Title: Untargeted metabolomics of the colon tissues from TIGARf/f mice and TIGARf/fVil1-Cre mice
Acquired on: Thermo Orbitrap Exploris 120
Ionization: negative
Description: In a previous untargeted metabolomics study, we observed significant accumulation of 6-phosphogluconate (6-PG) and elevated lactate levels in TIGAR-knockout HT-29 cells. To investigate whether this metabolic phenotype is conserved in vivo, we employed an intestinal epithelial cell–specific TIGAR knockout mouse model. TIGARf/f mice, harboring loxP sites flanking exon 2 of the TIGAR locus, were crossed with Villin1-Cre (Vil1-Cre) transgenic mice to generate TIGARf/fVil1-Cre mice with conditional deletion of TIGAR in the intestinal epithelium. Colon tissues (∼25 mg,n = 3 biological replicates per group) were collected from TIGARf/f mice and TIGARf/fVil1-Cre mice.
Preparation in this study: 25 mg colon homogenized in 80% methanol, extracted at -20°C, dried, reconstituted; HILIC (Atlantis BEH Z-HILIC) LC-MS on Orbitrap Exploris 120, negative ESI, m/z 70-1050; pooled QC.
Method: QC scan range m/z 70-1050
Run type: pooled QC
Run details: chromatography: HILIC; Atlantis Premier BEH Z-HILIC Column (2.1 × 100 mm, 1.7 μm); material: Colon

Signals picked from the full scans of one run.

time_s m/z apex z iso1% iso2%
229 380.953 2.7e4 - - -
229 624.914 2.5e4 - - -
229 682.925 2.3e4 - - -
229 776.859 2.2e4 - - -
229 524.938 6.5e4 - - -
229 625.889 3.3e4 - - -
229 558.937 3.2e4 - - -
229 641.863 3.0e4 - - -
229 344.958 2.9e4 - - -
230 582.980 7.7e4 - - -
230 360.989 5.8e4 - - -
230 786.922 5.3e4 - - -
230 540.969 3.8e4 - - -
230 442.992 3.5e4 - - -
230 560.988 3.1e4 - - -
230 543.886 3.1e4 - - -
230 503.951 2.8e4 - - -
230 682.871 2.7e4 - - -
230 236.992 2.6e4 - - -
230 101.981 2.6e4 - - -
230 789.896 2.6e4 - - -
230 292.891 2.3e4 - - -
230 846.930 2.3e4 - - -
230 762.879 3.2e4 - - -
230 744.910 2.6e4 - - -
230 429.935 2.5e4 - - -
230 298.950 2.2e4 - - -
231 770.948 6.0e4 - - -
231 405.974 5.8e4 - - -
231 609.915 4.9e4 - - -
231 378.955 4.4e4 - - -
231 680.875 3.5e4 - - -
231 94.925 3.5e4 - - -
231 683.849 2.8e4 - - -
231 688.945 1.0e5 - - -
231 262.955 3.4e4 - - -
231 707.892 3.3e4 - - -
231 296.952 3.1e4 - - -
231 667.956 3.1e4 - - -
231 585.954 3.0e4 - - -
